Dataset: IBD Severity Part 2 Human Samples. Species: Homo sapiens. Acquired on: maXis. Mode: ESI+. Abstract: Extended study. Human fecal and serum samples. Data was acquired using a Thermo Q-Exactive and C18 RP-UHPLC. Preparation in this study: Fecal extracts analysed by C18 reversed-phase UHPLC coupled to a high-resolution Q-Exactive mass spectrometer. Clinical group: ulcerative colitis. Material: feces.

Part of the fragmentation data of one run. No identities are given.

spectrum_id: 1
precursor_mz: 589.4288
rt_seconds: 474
productMz: [589.4293,587.4235,466.2380,331.2202,290.2234,87.9024]
RelativeIntensity: [1.00,0.05,0.05,0.05,0.04,0.04]

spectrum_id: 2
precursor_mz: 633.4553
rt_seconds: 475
productMz: [633.4545,414.3085,373.2050]
RelativeIntensity: [1.00,0.14,0.04]

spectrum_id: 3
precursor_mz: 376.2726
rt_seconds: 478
productMz: [376.2742,358.2332,357.2308,341.2203,340.2205,339.2928,339.2199,329.1592,323.2183,322.2128,321.2099,319.1465,266.2593,265.2547,247.2411,246.1488,244.1495,223.0476,207.1331,191.0196,167.0225,149.0109,135.1154,130.9992,121.0994,121.0327,112.0273,111.1116,109.0991,107.0839,97.0995,97.0625,93.0654,93.0190,83.0822,81.0679]
RelativeIntensity: [0.20,0.11,0.26,0.05,0.19,0.04,0.93,0.03,0.03,0.07,0.42,0.03,0.04,0.12,0.12,0.04,0.48,0.62,0.06,0.03,0.05,0.20,0.05,0.32,0.11,0.22,1.00,0.03,0.11,0.04,0.04,0.03,0.04,0.07,0.04,0.07]

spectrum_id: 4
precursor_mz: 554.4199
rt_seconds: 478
productMz: [395.2472,377.7744,377.2769,376.7742,376.2728,357.2303,339.2197,244.1489,223.0501,112.0277]
RelativeIntensity: [0.02,0.03,0.10,0.50,1.00,0.02,0.04,0.26,0.02,0.03]

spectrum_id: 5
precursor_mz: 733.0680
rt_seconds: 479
productMz: [380.2836,379.2812,377.2757,376.7737,376.2726]
RelativeIntensity: [0.18,1.00,0.04,0.11,0.26]

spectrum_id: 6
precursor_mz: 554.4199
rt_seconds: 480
productMz: [551.6369,395.2466,379.2729,378.7691,378.2733,377.7734,377.2735,376.7734,376.2735,339.2159,244.1489,223.0455,207.1323,121.0324,112.0257]
RelativeIntensity: [0.02,0.03,0.02,0.04,0.06,0.03,0.12,0.51,1.00,0.03,0.38,0.03,0.02,0.05,0.03]

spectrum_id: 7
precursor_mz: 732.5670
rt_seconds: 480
productMz: [380.2853,379.2807,377.7803,377.2722,376.7734,376.2730]
RelativeIntensity: [0.19,1.00,0.02,0.04,0.12,0.19]

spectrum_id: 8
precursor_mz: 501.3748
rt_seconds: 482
productMz: [501.3696,499.3386,499.2555,498.2772,481.3236,379.2766,325.1257,195.0988,83.0825]
RelativeIntensity: [0.39,1.00,0.05,0.05,0.05,0.05,0.05,0.05,0.05]

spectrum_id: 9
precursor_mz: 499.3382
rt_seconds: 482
productMz: [499.3396,497.2822,483.3507,482.3383,481.3228,459.2255,379.2823,355.2115,339.2149,195.1006,181.0825,141.0684,140.0684,140.0383,123.0402]
RelativeIntensity: [1.00,0.10,0.03,0.04,0.05,0.03,0.04,0.03,0.04,0.03,0.04,0.06,0.12,0.03,0.05]

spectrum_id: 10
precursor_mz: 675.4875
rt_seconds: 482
productMz: [675.4822,619.4057,396.2505,395.2450,393.7683,393.2637,375.7549,375.2572,357.2294,356.2672,355.2123,343.2136,341.7340,340.2233,339.2203,338.2046,337.2049,325.2184,323.1950,322.2135,321.2076,320.1959,319.1931]
RelativeIntensity: [0.23,0.06,0.08,0.20,0.04,0.16,0.06,0.07,0.28,0.05,0.26,0.05,0.04,0.11,0.63,0.24,1.00,0.04,0.03,0.06,0.24,0.16,0.26]

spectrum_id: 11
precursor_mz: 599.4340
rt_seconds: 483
productMz: [597.3481,519.0987,375.2755,373.2679,358.2762,356.2654,355.2615,355.2166,353.1526,339.2190,338.2582,338.2086,337.2523,337.2045,320.1964,319.2423,319.1935,287.2057,259.1687,254.1971,247.1670,245.1533,241.1984,227.1421,213.1593,209.1312,209.0748,199.1464,180.0735,147.1146,145.0992,140.0660,123.0403]
RelativeIntensity: [0.03,0.02,0.02,0.07,0.03,0.31,1.00,0.09,0.02,0.04,0.05,0.11,0.04,0.81,0.09,0.04,0.41,0.02,0.03,0.03,0.06,0.08,0.04,0.04,0.03,0.03,0.02,0.03,0.02,0.03,0.03,0.03,0.02]

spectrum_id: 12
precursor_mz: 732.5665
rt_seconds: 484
productMz: [380.2852,379.2813,376.7744,376.2732]
RelativeIntensity: [0.17,1.00,0.05,0.11]

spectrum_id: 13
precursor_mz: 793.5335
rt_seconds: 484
productMz: [793.5356,789.4836,717.4604,677.5131,659.4955,452.2267,442.2472,441.2528,439.2379,438.2964,438.2419,438.2017,437.2390,437.1909,435.2733,433.2211,427.3009,413.2569,406.2086,397.2493,396.2462,395.2468,380.2848,379.2838,376.2826,357.2314,340.2257,339.2843,339.2208,322.2112,321.2099,265.2476,253.1089,137.0563,82.9435,80.9467]
RelativeIntensity: [0.05,0.04,0.03,0.08,0.08,0.05,0.09,0.48,0.14,0.06,0.17,0.09,0.32,0.31,0.05,0.05,0.04,0.05,0.04,0.05,0.10,0.57,0.13,0.44,0.03,0.20,0.12,0.05,0.44,0.05,0.17,0.03,0.04,0.03,0.25,1.00]

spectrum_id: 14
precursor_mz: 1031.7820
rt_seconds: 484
productMz: [751.5335,678.5000,677.4969,676.4923,675.4860,641.3900,396.2484,395.2469,338.2140,337.2004,325.2124]
RelativeIntensity: [0.03,0.04,0.08,0.28,1.00,0.02,0.03,0.05,0.02,0.05,0.13]

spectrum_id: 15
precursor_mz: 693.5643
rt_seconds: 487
productMz: [381.2892,380.2840,379.2815,377.2755,376.7733,376.2717,355.7693,355.2694,339.2759,338.2746,337.2705,337.1691,244.1490]
RelativeIntensity: [0.02,0.15,0.66,0.02,0.06,0.12,0.03,0.06,0.04,0.26,1.00,0.02,0.02]

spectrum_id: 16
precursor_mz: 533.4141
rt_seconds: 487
productMz: [531.4025,395.2499,378.2615,377.7655,377.2780,376.7732,376.2733,365.2802,357.2286,356.2651,355.7678,355.2663,355.0675,346.7686,346.2605,340.2230,339.2254,337.2708,266.2567,265.2550,244.1485,216.1388,208.1380,207.1330,198.1207,81.0694]
RelativeIntensity: [0.03,0.09,0.05,0.03,0.10,0.55,1.00,0.05,0.06,0.05,0.20,0.39,0.03,0.07,0.12,0.03,0.08,0.06,0.06,0.04,0.09,0.03,0.03,0.13,0.03,0.03]

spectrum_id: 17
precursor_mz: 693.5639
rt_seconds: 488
productMz: [381.2873,380.2842,379.2810,376.7761,376.2747,355.7662,355.2607,338.2726,337.2709,337.2130,337.1628]
RelativeIntensity: [0.03,0.15,0.59,0.09,0.18,0.02,0.04,0.26,1.00,0.02,0.02]

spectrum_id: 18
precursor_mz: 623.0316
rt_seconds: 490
productMz: [623.0323,559.0182,558.0164,541.0128,540.0045,477.9876,476.9958,475.9909,457.9803,455.9869,415.9682,414.3015,413.9738,393.9702,352.9472,351.9539,349.9624,339.2675,291.9370,289.9387,125.9893]
RelativeIntensity: [1.00,0.04,0.31,0.11,0.87,0.34,0.03,0.13,0.06,0.17,0.07,0.09,0.07,0.18,0.04,0.04,0.04,0.04,0.04,0.04,0.04]

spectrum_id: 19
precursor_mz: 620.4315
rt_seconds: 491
productMz: [617.4443,559.0118,558.0170,541.0123,540.0065,478.9872,477.9885,475.9969,457.9877,455.9878,416.9548,415.9720,415.2964,414.2970,413.9777,395.9674,394.9803,393.9675,391.9731,354.9456,353.9529,352.9420,351.9567,349.9668,339.2691,309.9529,289.9382,287.9458,269.9353,247.9282,229.1573,204.9731,201.1602,175.1424,158.0838,95.0834]
RelativeIntensity: [0.03,0.04,0.35,0.13,1.00,0.07,0.37,0.20,0.05,0.14,0.03,0.09,0.05,0.12,0.13,0.05,0.04,0.08,0.03,0.03,0.03,0.03,0.08,0.03,0.10,0.04,0.06,0.03,0.04,0.03,0.04,0.04,0.07,0.04,0.04,0.03]

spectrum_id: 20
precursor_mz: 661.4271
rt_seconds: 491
productMz: [661.4263,585.3949,456.2923,455.2986,454.2928,436.2849,379.2647,378.2808,350.3058,343.2042,229.1193]
RelativeIntensity: [0.52,0.03,0.03,0.31,1.00,0.06,0.03,0.03,0.07,0.03,0.05]

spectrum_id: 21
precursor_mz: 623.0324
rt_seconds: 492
productMz: [623.0327,558.0165,541.0063,540.0059,478.9814,477.9908,475.9955,457.9808,455.9877,415.9763,414.2990,413.9781,395.9626,393.9708,351.9632,349.9655,339.2694,331.9533,291.9410,125.9891]
RelativeIntensity: [1.00,0.25,0.10,0.79,0.04,0.35,0.17,0.06,0.16,0.08,0.04,0.10,0.04,0.16,0.09,0.04,0.05,0.06,0.04,0.05]

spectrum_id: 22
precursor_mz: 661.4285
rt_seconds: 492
productMz: [661.4276,659.4681,456.3026,455.2939,454.2939,436.2771]
RelativeIntensity: [0.34,0.04,0.05,0.18,1.00,0.04]

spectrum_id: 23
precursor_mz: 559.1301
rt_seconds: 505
productMz: [559.1309,358.0672,357.0659,301.2195,299.0601,286.9998,225.0556,224.0662,197.0821,195.0957]
RelativeIntensity: [1.00,0.04,0.05,0.06,0.05,0.04,0.06,0.05,0.08,0.05]

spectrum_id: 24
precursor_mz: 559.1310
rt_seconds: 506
productMz: [559.1312,358.0656,357.0714,356.0700,355.0731,305.0194,301.0569,287.0120,285.0066,283.0488,281.0508,268.9959,227.0415,226.0414,225.0473,223.0612,209.0288,123.0409]
RelativeIntensity: [1.00,0.02,0.03,0.01,0.03,0.01,0.02,0.03,0.02,0.02,0.02,0.01,0.03,0.02,0.01,0.02,0.02,0.01]

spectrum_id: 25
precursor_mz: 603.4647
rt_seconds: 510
productMz: [363.2486,358.2307,357.2315,340.2189,339.2199,322.2110,321.2113,309.1270,251.0785,184.8955,163.0682]
RelativeIntensity: [0.06,0.10,0.40,0.30,1.00,0.12,0.40,0.06,0.05,0.06,0.05]

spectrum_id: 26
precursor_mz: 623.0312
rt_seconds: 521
productMz: [623.0306,602.0224,558.0128,541.0012,540.0043,477.9890,475.9926,457.9819,455.9843,415.9728,413.9788,393.9713,351.9584,331.9540,311.9417,291.9370,269.9387,248.9827]
RelativeIntensity: [1.00,0.05,0.30,0.08,0.82,0.42,0.18,0.05,0.13,0.15,0.07,0.12,0.06,0.11,0.05,0.04,0.08,0.04]

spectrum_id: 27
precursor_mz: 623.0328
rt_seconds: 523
productMz: [623.0299,559.0261,558.0170,541.0098,540.0053,478.9926,477.9927,475.9926,457.9829,455.9862,415.9688,413.9745,393.9678,371.9676,353.9564,351.9613,331.9520,329.9588,290.9278,274.9317,269.9323,125.9903]
RelativeIntensity: [1.00,0.04,0.21,0.11,0.82,0.04,0.29,0.14,0.06,0.14,0.11,0.12,0.15,0.03,0.06,0.07,0.07,0.06,0.04,0.04,0.04,0.05]

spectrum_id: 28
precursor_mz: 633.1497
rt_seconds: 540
productMz: [633.1495,631.4711,373.0995,372.1074,361.0321,359.0324,357.0670,356.0694,355.0692,301.0593,300.0717,299.0688,287.0078,286.0041,285.0129,269.9907,268.9967,242.8510,225.0556,224.0647,223.0635,200.9538,73.0460]
RelativeIntensity: [1.00,0.01,0.01,0.01,0.01,0.01,0.06,0.02,0.03,0.01,0.01,0.02,0.01,0.02,0.03,0.01,0.03,0.01,0.02,0.01,0.01,0.01,0.02]

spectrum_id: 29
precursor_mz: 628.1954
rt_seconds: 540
productMz: [625.0479,598.3902,585.5515,445.1147,429.0901,373.0978,371.1016,360.0247,359.0262,357.0724,356.0676,355.0687,341.0140,304.0274,301.0661,300.0631,299.0602,298.0770,297.0864,285.0072,283.0429,282.0545,281.0508,266.9998,226.0414,225.0465,224.0632,223.0626,207.0287,177.0543,167.0529,73.0456]
RelativeIntensity: [0.15,0.06,0.07,0.07,0.09,0.08,0.28,0.08,0.33,0.22,0.75,1.00,0.11,0.06,0.09,0.15,0.44,0.07,0.13,0.25,0.07,0.11,0.22,0.17,0.08,0.23,0.08,0.54,0.11,0.06,0.06,0.14]

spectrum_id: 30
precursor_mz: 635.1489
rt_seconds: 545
productMz: [635.1496,633.1494,633.0063,598.9000,346.1227,345.1188,334.1203,333.1190]
RelativeIntensity: [0.45,1.00,0.06,0.06,0.05,0.15,0.11,0.41]

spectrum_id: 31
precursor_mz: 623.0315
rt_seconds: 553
productMz: [623.0325,558.0159,541.0034,540.0068,477.9860,475.9923,455.9924,415.9682,413.9716,393.9729,331.9522,289.9466]
RelativeIntensity: [1.00,0.26,0.07,0.70,0.30,0.10,0.12,0.09,0.04,0.12,0.06,0.04]

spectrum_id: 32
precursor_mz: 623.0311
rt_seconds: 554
productMz: [623.0328,558.0186,541.0145,540.0057,477.9878,475.9886,457.9831,455.9859,415.9779,413.9719,393.9716,391.9720,371.9649,349.9622,331.9541,329.9567,289.9424,125.9895]
RelativeIntensity: [1.00,0.34,0.10,0.99,0.30,0.19,0.05,0.22,0.08,0.09,0.15,0.05,0.04,0.05,0.10,0.04,0.05,0.07]

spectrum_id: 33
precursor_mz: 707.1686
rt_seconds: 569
productMz: [707.1705,447.7130,356.0737,355.0679,284.8146,282.0434]
RelativeIntensity: [1.00,0.03,0.04,0.06,0.08,0.03]

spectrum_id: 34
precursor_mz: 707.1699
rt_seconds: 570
productMz: [707.1694,432.1227,431.0877,430.0902,373.1019,372.1092,371.1021,360.0307,359.0265,358.0707,357.0647,356.0762,355.0716,343.0764,343.0368,342.0223,301.0648,300.0642,299.0596,284.8163,282.0484,225.0403,224.0708,223.0632,75.0442]
RelativeIntensity: [1.00,0.01,0.02,0.02,0.01,0.01,0.01,0.01,0.01,0.02,0.03,0.02,0.02,0.01,0.01,0.01,0.01,0.01,0.01,0.01,0.01,0.01,0.01,0.01,0.01]

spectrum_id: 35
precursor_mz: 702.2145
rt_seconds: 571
productMz: [665.0947,447.2760,446.1144,445.1194,433.0863,431.0872,430.0914,429.0877,372.0974,371.1063,361.0297,360.0278,359.0281,357.0694,356.0704,355.0692,343.0255,342.0219,341.0138,301.0622,300.0604,299.0615,297.0825,285.9999,285.0102,284.8114,282.0494,281.0538,266.9962,242.8421,225.0584,225.0387,223.0615,73.0451]
RelativeIntensity: [0.05,0.05,0.05,0.11,0.05,0.05,0.15,0.24,0.11,0.24,0.08,0.14,0.54,0.11,0.36,1.00,0.07,0.16,0.09,0.09,0.15,0.41,0.22,0.05,0.20,0.06,0.05,0.13,0.13,0.05,0.07,0.06,0.72,0.20]

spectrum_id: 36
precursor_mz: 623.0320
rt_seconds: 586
productMz: [623.0325,559.0214,558.0185,541.0123,540.0046,478.9851,477.9881,475.9972,457.9815,455.9895,415.9734,413.9751,393.9703,353.9516,351.9642,333.9464,331.9532,291.9393,290.9277,125.9902]
RelativeIntensity: [1.00,0.05,0.30,0.11,0.90,0.06,0.38,0.15,0.06,0.17,0.12,0.11,0.17,0.07,0.10,0.05,0.09,0.05,0.04,0.04]

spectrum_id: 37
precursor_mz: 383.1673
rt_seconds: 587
productMz: [381.1877,342.3652,341.3614,340.3570,254.1095,237.1089,233.1468,221.1103,184.8864,183.0612,109.0626,88.0736]
RelativeIntensity: [0.09,0.05,0.28,1.00,0.07,0.10,0.08,0.05,0.09,0.06,0.06,0.07]

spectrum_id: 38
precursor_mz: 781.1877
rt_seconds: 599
productMz: [781.1878,504.1059,503.1056,447.1125,446.1155,445.1180,432.0869,431.0873,430.0891,429.0858,373.1007,372.1022,371.0995,361.0286,360.3149,360.0262,359.0271,358.0653,357.0654,356.0679,355.0677,342.0171,341.0215,300.0628,299.0602,288.0082,286.0102,285.0125,282.0521,281.0543,267.9992,266.9959,241.0777,225.0597,223.0593,190.9037]
RelativeIntensity: [1.00,0.01,0.01,0.01,0.02,0.01,0.01,0.02,0.02,0.02,0.05,0.05,0.04,0.03,0.01,0.03,0.02,0.01,0.06,0.06,0.06,0.02,0.01,0.02,0.04,0.01,0.01,0.02,0.02,0.02,0.01,0.01,0.01,0.02,0.04,0.01]

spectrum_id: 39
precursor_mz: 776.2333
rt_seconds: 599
productMz: [506.1093,503.1044,447.1194,446.1230,445.1170,431.0876,430.0897,429.0892,415.0319,374.0949,373.1016,372.1023,371.0998,360.0246,359.0289,358.0684,357.0655,356.0701,355.0690,342.0121,341.0151,300.0633,299.0600,298.0814,297.0841,285.0096,283.0463,281.0490,266.9944,239.0939,225.0403,224.0634,223.0630,167.0540,149.0434,73.0437]
RelativeIntensity: [0.07,0.12,0.06,0.11,0.16,0.07,0.25,0.42,0.12,0.11,0.20,0.47,0.80,0.07,0.32,0.09,0.31,0.42,1.00,0.07,0.11,0.15,0.48,0.08,0.14,0.10,0.07,0.17,0.09,0.08,0.08,0.13,0.48,0.13,0.07,0.10]

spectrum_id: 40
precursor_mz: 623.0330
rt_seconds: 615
productMz: [623.0305,558.0167,541.0015,540.0052,478.9808,477.9884,475.9938,457.9849,455.9872,415.9742,413.9739,395.9642,393.9703,353.9544,351.9567,331.9521,290.9242,289.9409]
RelativeIntensity: [1.00,0.22,0.10,0.78,0.04,0.25,0.10,0.05,0.18,0.10,0.10,0.04,0.10,0.04,0.04,0.10,0.04,0.05]
